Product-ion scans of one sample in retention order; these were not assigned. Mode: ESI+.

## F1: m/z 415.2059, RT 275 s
78.014 0.03 | 91.024 0.12 | 95.057 0.04 | 107.057 0.06 | 117.043 0.03 |
119.059 1.00 | 120.063 0.13 | 129.031 0.03 | 133.038 0.08 | 135.056 0.19 |
207.052 0.04 | 246.977 0.03

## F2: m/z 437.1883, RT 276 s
70.032 0.05 | 110.042 0.05 | 130.975 0.04 | 133.074 0.03 | 166.998 0.03 |
171.042 0.04 | 203.165 0.03 | 223.033 0.05 | 226.133 0.04 | 229.138 0.04 |
267.108 0.03 | 269.130 0.04 | 397.174 0.58 | 398.174 0.09 | 415.189 0.11 |
416.197 0.04 | 435.275 0.04 | 437.190 1.00

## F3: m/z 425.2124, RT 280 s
98.946 0.04 | 130.977 0.27 | 148.989 0.15 | 167.001 0.11 | 167.040 0.10 |
185.051 0.24 | 195.036 0.06 | 212.065 0.05 | 213.049 0.21 | 214.053 0.05 |
248.104 0.10 | 266.116 1.00 | 267.119 0.23 | 268.122 0.04 | 280.131 0.26 |
281.137 0.08 | 294.110 0.07 | 393.961 0.03

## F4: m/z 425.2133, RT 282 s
98.946 0.12 | 112.965 0.20 | 128.084 0.06 | 130.976 1.00 | 131.980 0.12 |
132.971 0.05 | 148.989 0.61 | 149.993 0.08 | 167.000 0.18 | 167.041 0.05 |
168.043 0.07 | 169.002 0.06 | 185.051 0.24 | 195.031 0.07 | 213.048 0.10 |
223.031 0.09 | 261.117 0.05 | 266.115 0.40 | 267.117 0.10 | 267.925 0.05 |
274.921 0.06 | 280.133 0.68 | 281.126 0.10 | 287.934 0.05 | 331.943 0.06 |
377.011 0.08 | 393.963 0.11 | 413.973 0.06

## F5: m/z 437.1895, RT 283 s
110.044 0.08 | 120.053 0.06 | 129.076 0.07 | 130.980 0.07 | 171.040 0.07 |
181.054 0.06 | 183.127 0.06 | 213.101 0.06 | 229.134 0.06 | 303.106 0.10 |
312.237 0.10 | 437.189 1.00

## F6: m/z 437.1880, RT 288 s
110.044 0.07 | 120.055 0.04 | 140.045 0.07 | 171.043 0.05 | 185.053 0.08 |
195.036 0.04 | 212.065 0.18 | 213.051 0.10 | 280.131 1.00 | 281.137 0.15 |
308.129 0.06 | 435.221 0.04 | 437.189 0.48

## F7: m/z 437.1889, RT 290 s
130.025 0.04 | 130.979 0.06 | 167.040 0.12 | 171.040 0.05 | 185.048 0.13 |
195.035 0.09 | 212.065 0.13 | 213.049 0.23 | 262.119 0.05 | 280.132 1.00 |
281.136 0.22 | 435.264 0.05 | 437.186 0.35

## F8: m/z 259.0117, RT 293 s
98.947 0.07 | 100.963 0.05 | 112.964 0.10 | 130.977 1.00 | 136.984 0.03 |
148.989 0.55 | 166.955 0.07 | 167.002 0.27 | 184.970 0.06 | 202.980 0.04

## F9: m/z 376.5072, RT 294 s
130.976 0.26 | 148.989 0.21 | 167.000 0.04 | 223.032 0.13 | 255.218 1.00 |
256.223 0.13 | 374.319 0.15

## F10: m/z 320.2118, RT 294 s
103.025 0.08 | 120.054 1.00 | 121.059 0.04 | 130.975 0.14 | 166.066 0.18 |
167.001 0.04 | 171.042 0.07 | 190.934 0.05 | 246.964 0.05

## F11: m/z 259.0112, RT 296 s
98.945 0.15 | 112.963 0.17 | 130.976 1.00 | 148.989 0.94 | 166.956 0.11 |
167.001 0.34 | 185.011 0.06 | 197.110 0.05 | 202.984 0.07 | 211.034 0.06 |
217.049 0.05 | 223.035 0.07 | 229.043 0.07

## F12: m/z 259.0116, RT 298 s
98.947 0.06 | 112.965 0.12 | 130.976 1.00 | 131.977 0.06 | 132.973 0.05 |
148.989 0.70 | 166.956 0.12 | 166.999 0.30 | 184.971 0.09 | 204.976 0.05 |
223.034 0.08 | 256.285 0.05

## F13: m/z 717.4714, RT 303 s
123.091 0.04 | 194.984 1.00 | 195.987 0.04 | 196.990 0.06 | 523.470 0.15 |
524.475 0.08 | 545.453 0.07 | 546.451 0.05 | 717.465 0.16

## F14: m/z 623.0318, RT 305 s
289.932 0.07 | 290.915 0.05 | 291.928 0.05 | 331.943 0.11 | 351.951 0.09 |
353.946 0.05 | 393.964 0.22 | 413.970 0.13 | 415.967 0.13 | 455.984 0.20 |
457.980 0.07 | 475.990 0.23 | 477.986 0.39 | 540.004 1.00 | 541.008 0.11 |
558.016 0.32 | 623.031 0.98

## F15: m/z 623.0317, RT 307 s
125.966 0.04 | 269.925 0.04 | 287.936 0.05 | 289.932 0.06 | 290.916 0.06 |
291.928 0.04 | 331.945 0.13 | 333.941 0.04 | 351.952 0.10 | 373.958 0.04 |
393.964 0.24 | 395.959 0.05 | 413.970 0.15 | 415.967 0.14 | 455.984 0.20 |
457.978 0.06 | 475.990 0.23 | 477.986 0.36 | 478.986 0.04 | 540.004 0.96 |
541.007 0.13 | 558.015 0.34 | 623.031 1.00

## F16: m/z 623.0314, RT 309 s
269.924 0.05 | 287.937 0.05 | 289.931 0.07 | 290.915 0.04 | 329.948 0.05 |
331.944 0.13 | 333.940 0.06 | 351.953 0.10 | 353.946 0.05 | 373.957 0.04 |
393.964 0.24 | 395.963 0.04 | 413.971 0.15 | 415.966 0.15 | 455.983 0.21 |
457.979 0.07 | 475.990 0.23 | 477.986 0.41 | 540.004 1.00 | 541.007 0.12 |
558.015 0.33 | 623.032 0.96

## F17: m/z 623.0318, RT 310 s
269.923 0.05 | 287.935 0.05 | 289.932 0.06 | 290.916 0.04 | 291.927 0.05 |
331.944 0.10 | 333.942 0.04 | 351.952 0.08 | 353.947 0.06 | 373.955 0.04 |
393.964 0.22 | 395.960 0.04 | 413.971 0.13 | 415.967 0.13 | 455.983 0.19 |
457.980 0.05 | 475.991 0.22 | 477.985 0.41 | 540.004 1.00 | 541.007 0.09 |
558.014 0.31 | 623.032 0.94

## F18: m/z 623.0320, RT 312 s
269.924 0.05 | 289.931 0.07 | 290.916 0.05 | 291.928 0.05 | 311.936 0.04 |
329.949 0.05 | 331.944 0.12 | 333.939 0.04 | 351.951 0.09 | 353.947 0.05 |
393.965 0.23 | 395.959 0.05 | 413.971 0.16 | 415.966 0.15 | 455.983 0.21 |
457.979 0.06 | 475.990 0.22 | 477.986 0.39 | 478.986 0.04 | 540.004 1.00 |
541.006 0.11 | 558.015 0.34 | 623.031 0.98

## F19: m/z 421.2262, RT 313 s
98.945 0.15 | 130.976 1.00 | 146.957 0.97 | 148.989 0.65 | 154.919 0.20 |
167.001 0.35 | 203.026 0.12 | 205.022 0.18 | 221.038 0.27 | 287.933 0.16 |
321.131 0.99 | 322.137 0.16 | 393.968 0.12 | 413.969 0.15 | 415.967 0.15 |
419.177 0.37 | 421.226 0.97

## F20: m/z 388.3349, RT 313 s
88.046 0.06 | 114.065 0.07 | 132.077 0.68 | 133.082 0.07 | 148.994 0.03 |
150.091 0.04 | 223.046 0.03 | 283.250 1.00 | 284.255 0.26 | 285.259 0.06 |
388.333 0.20

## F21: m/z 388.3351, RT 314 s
88.044 0.05 | 114.064 0.09 | 132.077 0.66 | 150.092 0.07 | 283.251 1.00 |
284.254 0.28 | 373.965 0.04 | 388.335 0.12

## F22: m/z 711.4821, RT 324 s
109.072 0.04 | 125.111 0.04 | 137.111 0.05 | 154.987 0.04 | 194.983 0.06 |
207.192 0.07 | 225.204 0.04 | 299.249 0.17 | 300.252 0.05 | 341.258 1.00 |
342.266 0.20 | 523.472 0.13 | 537.487 0.07 | 539.460 0.09

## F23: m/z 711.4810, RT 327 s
95.057 0.03 | 97.072 0.04 | 111.090 0.05 | 123.091 0.03 | 137.108 0.05 |
154.988 0.04 | 194.983 0.11 | 207.195 0.03 | 297.230 0.05 | 299.247 0.19 |
300.254 0.04 | 341.260 1.00 | 342.264 0.33 | 343.267 0.08 | 523.471 0.12 |
537.489 0.08 | 538.487 0.04 | 539.469 0.09 | 540.475 0.04

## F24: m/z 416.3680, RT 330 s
119.058 0.03 | 283.250 0.30 | 284.254 0.06 | 297.268 1.00 | 298.273 0.31 |
416.368 0.09

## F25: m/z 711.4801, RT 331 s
109.074 0.08 | 123.089 0.06 | 194.985 0.11 | 207.197 0.04 | 243.217 0.04 |
299.247 0.17 | 327.241 0.06 | 341.260 1.00 | 342.263 0.30 | 343.262 0.06 |
523.470 0.07 | 524.474 0.03 | 537.487 0.10 | 539.466 0.10 | 540.468 0.05

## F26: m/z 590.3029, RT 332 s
244.071 0.06 | 311.284 1.00 | 312.287 0.20 | 510.340 0.05 | 547.288 0.06

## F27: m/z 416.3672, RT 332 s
119.058 0.04 | 228.959 0.04 | 283.251 0.65 | 284.253 0.12 | 297.267 1.00 |
298.272 0.24 | 299.276 0.04 | 416.365 0.12

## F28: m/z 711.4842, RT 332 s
95.056 0.07 | 109.072 0.03 | 111.089 0.06 | 137.108 0.04 | 151.130 0.05 |
154.989 0.06 | 194.983 0.11 | 225.211 0.03 | 297.233 0.03 | 299.247 0.20 |
327.239 0.04 | 341.258 1.00 | 342.261 0.29 | 523.471 0.16 | 524.464 0.04 |
537.488 0.12 | 539.464 0.11

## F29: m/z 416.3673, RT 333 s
84.051 0.07 | 95.055 0.07 | 120.068 0.04 | 136.909 0.04 | 283.250 0.90 |
284.254 0.21 | 297.268 1.00 | 298.269 0.28 | 416.366 0.19

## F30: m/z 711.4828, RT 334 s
71.054 0.03 | 95.056 0.04 | 109.074 0.03 | 111.092 0.04 | 123.088 0.04 |
165.140 0.04 | 194.984 0.19 | 198.955 0.06 | 299.249 0.13 | 300.248 0.03 |
311.277 0.04 | 341.259 1.00 | 342.261 0.25 | 343.269 0.05 | 521.456 0.03 |
523.465 0.13 | 537.488 0.09 | 538.489 0.03 | 539.464 0.11 | 540.466 0.03

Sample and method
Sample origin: Micrococcus sp.
Mass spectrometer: impact HD
This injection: extract: SPE HLB, 100% MeOH elution; material: culture extract of skin isolate; medium: TSB; setting: human skin isolate
Dataset: Human Skin Microbiome Isolates
Tags: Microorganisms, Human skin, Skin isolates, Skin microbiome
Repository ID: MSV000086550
